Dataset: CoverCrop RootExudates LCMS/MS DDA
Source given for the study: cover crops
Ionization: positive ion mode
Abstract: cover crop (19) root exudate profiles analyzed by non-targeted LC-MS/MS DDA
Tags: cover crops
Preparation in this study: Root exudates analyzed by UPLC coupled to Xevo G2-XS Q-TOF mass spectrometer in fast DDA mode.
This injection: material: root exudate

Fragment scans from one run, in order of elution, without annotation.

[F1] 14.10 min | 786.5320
peak_mz = 95.0536,99.0796,131.1123,157.1147,169.1177,200.0348,319.1877,329.2077,361.2303,390.3433,452.2957,467.3131,527.3423,554.3451,557.8927,559.4572,606.4272,620.9133,656.1641,659.3474,660.7448,692.1215,702.4774,716.8691,723.5774,730.7657,737.5263,784.4939,786.5433
RA = 62,60,52,47,101,47,96,67,70,49,65,174,57,47,47,57,62,75,73,52,47,270,57,52,52,47,57,62,999

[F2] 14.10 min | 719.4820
peak_mz = 139.9163,173.1585,253.2464,291.2149,431.2810,440.4074,468.7873,501.3670,582.1089,597.4982,607.0568,624.5186,634.5239,678.4882,686.7993,709.0189
RA = 749,694,777,833,749,666,666,666,860,721,749,916,999,721,971,833

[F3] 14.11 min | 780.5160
peak_mz = 97.0621,116.1416,171.1025,189.1495,210.1493,290.1678,340.2924,351.1737,359.2952,418.3019,478.3751,485.2979,489.2935,519.2571,524.4122,527.3395,551.4970,562.0232,677.4357,690.4658,698.9769,718.5312,718.6686,725.9944,730.4742,736.5278,759.0007,766.3879,780.5216
RA = 66,63,54,57,125,63,98,95,57,60,66,60,54,57,101,57,54,122,167,69,57,57,310,54,54,66,57,54,999

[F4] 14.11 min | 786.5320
peak_mz = 157.1207,175.1287,215.1720,223.1437,274.2156,277.2198,393.2698,444.3084,494.3572,498.3646,531.3647,537.3157,553.4269,554.3770,584.7866,616.5280,625.4715,647.5269,662.4677,697.4525,705.9124,724.4707,735.4374,741.5259,750.4982,784.5121,786.5338
RA = 47,64,47,106,49,69,124,74,44,62,47,44,134,44,129,49,57,44,67,57,47,116,72,74,44,79,999

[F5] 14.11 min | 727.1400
peak_mz = 103.0816,147.0667,186.1212,291.8581,293.2096,313.2165,323.1602,361.2239,411.1635,429.2810,511.8312,532.6725,542.3975,545.2133,576.3013,620.8775,722.7444,727.1463
RA = 51,56,24,37,19,18,18,22,44,25,65,23,20,19,20,21,21,999

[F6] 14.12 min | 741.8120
peak_mz = 115.0782,139.1136,191.1762,192.1393,212.1354,237.1278,237.1373,264.1922,273.1849,313.1849,347.2385,369.3791,380.2410,407.3547,429.2800,429.8983,448.2885,496.3412,496.3613,507.4037,570.8737,622.4323,670.9724,689.9172,700.4296,701.4523,715.9808,724.7311,731.5313
RA = 999,316,400,766,333,316,316,500,483,383,350,550,333,816,400,366,483,616,333,366,416,350,849,350,333,333,416,383,400

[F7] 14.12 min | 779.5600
peak_mz = 101.0724,102.1265,156.1387,157.1150,157.1292,181.0442,182.1618,210.1516,216.1606,237.8526,243.2134,296.2108,336.8677,393.3488,406.4539,457.4799,523.3522,572.1228,603.1779,607.4799,608.7349,639.5410,646.2946,647.4347,669.4423,708.9284,738.3892,743.5745,764.5161
RA = 673,408,408,408,428,428,428,550,469,448,530,530,856,448,734,428,469,999,489,469,489,979,856,530,550,408,550,408,428

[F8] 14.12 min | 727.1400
peak_mz = 87.0413,88.0768,117.0945,123.0850,164.7931,219.0261,223.1406,253.2611,293.1888,313.2178,414.3327,429.1522,451.2700,476.7861,496.2870,537.9755,608.3943,638.9455,641.9608,644.9695,647.4207,669.1879,686.4617,686.6550,698.4525,715.0720,727.1462
RA = 42,33,61,30,23,33,22,45,28,23,22,23,24,36,22,32,22,31,34,23,47,21,46,51,21,22,999

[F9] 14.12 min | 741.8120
peak_mz = 59.0543,124.1086,157.1251,182.0532,206.1491,231.1674,244.1588,280.1099,325.9845,339.2633,360.7519,379.2408,389.2526,438.2795,453.3488,455.8082,496.3228,503.3280,569.7655,579.3630,585.4547,598.4583,603.3944,612.4166,644.2922,661.4620,713.9423,720.5220
RA = 295,231,333,244,999,551,269,295,282,551,282,320,244,320,307,384,269,320,256,320,282,307,372,244,448,269,244,256

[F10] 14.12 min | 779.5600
peak_mz = 99.0789,104.1081,157.1284,167.1072,191.1399,331.1368,349.3077,422.2850,519.3267,551.5127,569.5215,570.7240,592.4062,598.4672,607.3947,691.7421,715.6797,717.5519,733.3834,743.5653,753.6858,766.0815
RA = 368,999,824,333,351,438,719,351,719,315,543,386,421,351,333,509,421,438,421,421,509,456

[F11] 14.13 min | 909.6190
peak_mz = 123.9450,216.2527,283.0614,289.1985,311.3065,379.2198,419.3109,428.2302,436.7873,481.7888,493.2614,559.3368,589.8757,601.4071,625.3175,653.4479,669.5500,690.2990,693.4515,864.1471,866.5891,867.5231,867.5945,868.2403,882.5419,888.1155,890.1113,892.3575,909.6185
RA = 106,70,41,41,52,41,56,41,95,52,47,45,41,41,45,41,41,41,54,43,41,129,63,41,45,45,230,47,999

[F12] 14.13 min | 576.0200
peak_mz = 80.9466,105.0707,110.1088,117.0909,124.0813,271.2069,396.6991,403.3775,468.3189,473.4493,512.8859,523.3387,549.5477,558.5999
RA = 599,599,666,699,599,966,632,899,832,699,999,666,666,865

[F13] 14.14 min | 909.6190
peak_mz = 166.1299,233.1691,350.2706,387.9419,446.1162,504.3420,566.6579,579.3455,593.3262,637.9344,652.5306,654.4385,675.4039,750.4025,750.4617,766.5425,797.7623,864.7163,864.7629,867.5911,868.1011,869.9715,873.5958,875.5001,909.6142
RA = 53,38,38,36,38,84,46,34,34,34,67,51,34,42,38,34,36,38,34,36,50,88,69,162,999

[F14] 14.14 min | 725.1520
peak_mz = 88.0783,133.1048,153.0830,157.1178,214.1596,217.1252,364.2251,382.2256,418.7764,440.2688,451.2472,453.3124,466.3578,477.2702,495.2055,539.8671,548.3413,585.3790,585.8793,596.3954,642.4026,643.9473,666.4758,689.5242,703.8022,715.4713
RA = 335,265,182,196,217,182,999,322,426,182,210,210,161,168,182,168,231,307,196,161,252,168,161,168,405,182

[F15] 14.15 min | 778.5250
peak_mz = 59.0422,74.0976,100.1127,113.1414,157.1252,175.1297,187.1514,239.1852,256.1653,389.2617,409.2576,447.3315,462.1794,500.5157,509.4227,536.2997,541.8289,630.3466,632.1716,652.7490,657.4320,676.1172,693.2568,698.5535,742.0169,745.8450,750.8375,770.5092,778.5348
RA = 79,91,94,166,279,192,162,94,121,242,76,72,94,83,94,117,87,94,226,79,76,547,102,79,106,223,121,102,999

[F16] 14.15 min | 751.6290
peak_mz = 97.0723,159.1369,175.1305,193.1294,227.1939,297.2699,315.1931,325.1982,333.1428,343.1444,366.1936,375.2672,419.2482,449.3302,465.7972,569.3896,612.6980,651.3756,671.6020,677.3975
RA = 428,428,452,571,713,476,500,856,594,808,500,928,452,618,666,713,571,999,428,428

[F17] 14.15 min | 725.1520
peak_mz = 115.0727,117.0843,143.0861,147.0997,157.0967,157.1298,217.1277,219.0650,234.1634,306.6932,324.1952,360.2081,439.2682,454.4086,474.4027,484.1997,498.8141,556.8618,563.3550,585.8810,620.9076,630.9943,641.1788,643.8992,663.4076,663.9186,685.4266,685.4759,690.5586,700.9447
RA = 666,365,396,476,333,745,539,333,571,333,508,349,349,428,365,381,729,635,381,428,603,428,333,412,444,349,460,999,365,381

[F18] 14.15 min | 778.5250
peak_mz = 134.1221,158.1250,193.1180,210.1477,215.1592,223.1284,239.1611,267.2148,509.3834,512.3243,532.3916,577.4948,582.8712,608.3689,609.3073,629.2056,657.5189,684.9490,697.6092,701.5549,713.4611,719.4889,722.4837,741.6221,758.9866,762.6011,778.5171
RA = 265,103,141,103,412,114,103,108,152,103,542,179,217,135,200,135,162,108,114,152,244,552,125,265,130,114,999

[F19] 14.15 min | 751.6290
peak_mz = 108.0826,217.1637,226.1791,230.1455,230.8115,269.2381,298.2815,304.2022,335.1196,357.2117,537.3956,563.0457,567.8750,571.0667,589.4034,594.8911,632.6027,649.3453,651.3957,679.4971,687.4807,707.4382,716.6397,734.5016,745.8525,751.6234
RA = 300,466,333,649,300,300,316,350,733,316,450,333,450,999,400,466,416,350,599,350,633,333,366,300,500,366

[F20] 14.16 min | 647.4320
peak_mz = 100.1165,115.0615,138.0899,148.1109,227.2035,255.1543,283.2100,313.1984,333.1944,350.2069,354.2763,371.2414,383.2473,390.2564,405.2985,429.2007,441.7647,447.2910,468.7896,475.3445,476.2066,487.8264,495.2764,497.2973,503.3143,505.9272,511.3451,539.3203,566.3588,575.3702,587.2278,605.7795,619.7378,621.4384,630.4862,647.4354
RA = 441,216,225,216,225,308,200,341,225,208,266,200,299,349,191,274,200,274,225,200,241,258,200,191,341,299,200,216,208,191,324,316,208,258,499,999

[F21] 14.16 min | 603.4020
peak_mz = 117.0688,137.0633,166.1278,175.1310,177.1159,393.0630,408.3812,432.7909,533.2078,546.7039,548.3325,563.0812,567.4782,586.3101,603.4073
RA = 252,280,261,186,252,224,177,177,186,196,186,410,410,168,999

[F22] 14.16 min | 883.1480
peak_mz = 100.1086,101.1077,145.1199,233.1736,290.2236,302.0993,388.2855,569.4136,669.4516,694.0814,698.4553,738.5135,742.5057,763.2437,831.6439,835.0026,838.6088,843.0128
RA = 526,578,474,474,552,500,999,578,526,947,736,631,631,605,500,894,500,474

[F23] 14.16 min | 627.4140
peak_mz = 103.0117,115.0871,117.0566,121.1025,133.9832,186.1025,229.0447,247.1028,255.1076,265.1040,278.2036,357.1445,370.2977,415.2555,415.2695,431.8024,528.4730,533.8520,556.1222,584.3566,586.3281,605.7401,605.8835,610.0406,627.4129
RA = 327,345,599,418,345,545,363,454,436,436,345,381,327,490,473,727,509,690,327,473,490,654,363,363,999

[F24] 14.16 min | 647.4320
peak_mz = 100.1106,174.1283,233.0028,237.1461,239.1523,245.1507,267.1803,273.1867,299.7326,371.2543,381.7368,397.3099,419.2726,438.2716,447.3027,448.3080,461.1002,468.2927,521.3869,521.8393,556.3107,569.2307,581.3809,584.3858,585.0903,605.4026,642.4152,647.4298
RA = 253,253,241,301,289,349,241,650,241,289,722,265,301,301,253,241,289,575,385,289,397,277,313,770,253,253,517,999

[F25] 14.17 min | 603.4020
peak_mz = 69.0424,211.2405,227.2035,252.1863,267.2168,298.2845,335.2502,344.2319,383.1478,394.3229,400.3969,494.6573,505.3182,531.4634,549.3640,557.4581,558.5153,558.5682,559.2007,567.4720,582.3590,586.4703,600.6680,603.3990
RA = 77,81,77,90,180,137,85,77,77,81,90,77,81,81,150,440,128,90,107,103,107,115,77,999

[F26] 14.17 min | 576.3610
peak_mz = 108.0755,117.0965,129.0544,215.1874,221.0824,247.2284,281.0501,355.0731,365.1516,446.2936,453.9420,502.4661,517.1679,519.8087,523.1647,535.4017,548.2573
RA = 567,999,486,729,513,540,540,972,837,621,513,621,648,486,702,594,891

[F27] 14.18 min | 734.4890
peak_mz = 59.0492,101.0607,185.1138,215.1474,234.1862,255.2334,264.1384,267.2184,273.1864,406.2724,468.9441,531.1288,650.5304,666.4140,670.4811,685.8884,690.1152,696.4438,707.1243,724.4902,734.4808
RA = 244,317,439,426,353,256,256,402,439,365,999,524,268,268,451,292,292,585,305,268,364

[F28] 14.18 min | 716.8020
peak_mz = 83.9589,158.0239,177.1226,217.1292,309.1854,402.3813,419.2789,447.2962,473.2821,497.2879,557.3524,587.9097,647.4276,670.9705,674.2809,680.6161,695.9639,710.4383,716.7913
RA = 217,145,145,169,177,556,145,161,201,636,354,145,201,193,177,153,999,201,899

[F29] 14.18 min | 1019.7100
peak_mz = 379.2869,396.7616,580.9880,606.4883,736.0942,736.5099,831.0803,845.0922,862.6328,882.9233,938.9705,946.3755,1019.7039
RA = 49,41,37,59,37,202,47,106,41,37,39,39,999

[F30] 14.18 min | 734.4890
peak_mz = 137.1295,185.1204,272.1775,277.1490,306.1901,310.1871,334.8854,335.2122,363.2174,372.2290,421.7173,438.2921,447.3327,504.3129,511.3273,533.3501,543.2355,547.3300,549.3306,592.3781,597.5690,605.4598,619.4012,619.4396,621.4354,632.3863,652.9372,660.4948,674.8238,712.8007,734.4909
RA = 105,153,173,129,153,115,441,144,101,120,96,465,110,177,158,125,134,105,125,129,115,120,652,125,101,101,101,292,240,101,999

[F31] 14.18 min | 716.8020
peak_mz = 115.0832,117.0963,120.0645,133.0873,205.0498,219.1620,225.1947,233.1709,235.1558,243.1358,257.2138,263.1248,402.1336,407.2998,447.3057,497.2797,509.4208,520.0878,565.3029,566.2964,597.4852,600.3305,619.5892,629.5417,629.8870,635.4493,657.7664,681.9058,686.1962,688.4582,693.4491
RA = 999,673,325,292,236,236,247,281,505,370,505,393,426,225,213,370,225,225,236,281,269,258,247,965,438,303,258,247,303,213,337

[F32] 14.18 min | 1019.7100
peak_mz = 60.0552,307.2663,432.2685,587.2532,593.0736,669.4624,683.7919,749.5157,755.8120,756.4845,797.3839,843.2542,845.0617,846.6138,848.6975,957.9022,970.6997,1019.7197
RA = 113,131,232,113,113,363,107,238,256,303,119,107,119,119,107,137,119,999

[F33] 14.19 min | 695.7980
peak_mz = 59.0529,177.1157,187.1284,197.1166,235.1551,266.1908,267.1660,297.2814,338.2005,389.2626,422.2681,439.2729,448.3238,465.4039,475.5033,490.2684,512.8270,546.8704,563.3714,598.3853,599.3851,642.4263,642.4494,655.5490,661.9358
RA = 435,359,410,307,307,397,359,307,589,307,371,423,346,295,320,423,999,307,282,346,307,295,307,397,295

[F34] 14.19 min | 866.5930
peak_mz = 101.0700,101.0923,175.1392,187.1137,270.1588,388.2743,414.2050,447.3295,539.4977,571.0506,604.7399,647.4247,684.3145,752.1899,776.5107,780.4742,783.2715,866.5961
RA = 14,11,15,14,11,12,12,32,14,15,17,11,16,11,11,14,12,999

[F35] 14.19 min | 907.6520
peak_mz = 117.0878,117.0945,139.0396,186.1315,244.1652,252.1614,274.1873,281.1770,305.1843,323.1061,355.0573,355.0746,389.2446,429.1057,512.1404,603.4196,635.4376,714.0977,738.4829,745.6764,755.5040,755.6505,764.5121,810.5375,844.6741,866.6112,867.9668,874.5595,874.8157,892.2570,892.6513,907.6514
RA = 49,68,44,124,78,44,88,61,44,63,51,68,46,44,44,54,88,51,51,51,124,46,46,54,49,88,66,46,44,49,56,999

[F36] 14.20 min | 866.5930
peak_mz = 100.1171,101.0589,117.0981,234.2569,309.2239,428.8486,473.4414,497.4006,525.4172,570.7196,576.7675,598.2270,648.4261,653.7604,665.9268,713.4653,721.4782,724.9614,749.6434,771.4991,816.0757,838.5515,845.0320,851.2682,851.8856,853.8452,858.2993,866.5914
RA = 44,24,18,15,23,23,16,23,20,16,26,16,14,17,19,14,16,24,16,34,21,14,16,16,15,18,15,999

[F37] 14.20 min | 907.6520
peak_mz = 116.1067,175.1305,175.1379,215.1444,222.1383,223.1366,233.1824,281.0580,338.2110,367.2383,371.0954,421.2365,518.4381,525.2181,748.9418,751.5041,771.0112,785.1857,787.6969,819.8505,835.5455,876.2407,891.5358,907.6554
RA = 53,46,88,55,124,80,66,60,55,66,44,51,40,73,62,95,46,53,51,80,44,40,44,999

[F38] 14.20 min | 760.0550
peak_mz = 131.1069,133.0852,158.1263,160.1451,206.1360,215.1608,232.1618,233.1720,269.1179,347.2463,371.2444,394.7475,402.9143,416.2678,434.2645,439.7681,443.2749,527.3469,548.3190,562.8553,571.0515,633.0364,650.9401,651.4533,675.9764,681.4223,725.5726,732.8233,760.0527
RA = 999,305,254,369,623,331,318,470,305,293,242,254,369,521,725,267,280,305,267,585,318,267,318,343,267,293,254,674,789

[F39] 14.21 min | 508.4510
peak_mz = 100.1083,100.1146,100.1221,110.0604,110.0981,120.0568,125.1034,137.1299,138.0928,138.1004,139.0796,139.0966,156.0996,210.1288,238.1836,239.1295,239.1833,253.2660,273.0829,285.3074,308.2874,326.3072,356.3104,408.3896,436.2906
RA = 38,118,62,75,38,34,75,28,999,210,67,87,132,26,290,31,38,41,35,32,26,35,38,28,45

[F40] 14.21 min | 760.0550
peak_mz = 81.0641,115.0722,123.0586,123.1483,206.1343,233.1819,245.9385,263.1612,264.1674,309.2915,311.1813,336.7091,389.7452,441.2695,444.3979,493.6548,499.3843,510.9220,586.4702,591.3904,620.0744,675.3356,699.5196
RA = 298,298,313,328,268,268,283,328,343,373,313,373,373,358,641,373,283,283,999,730,358,373,745
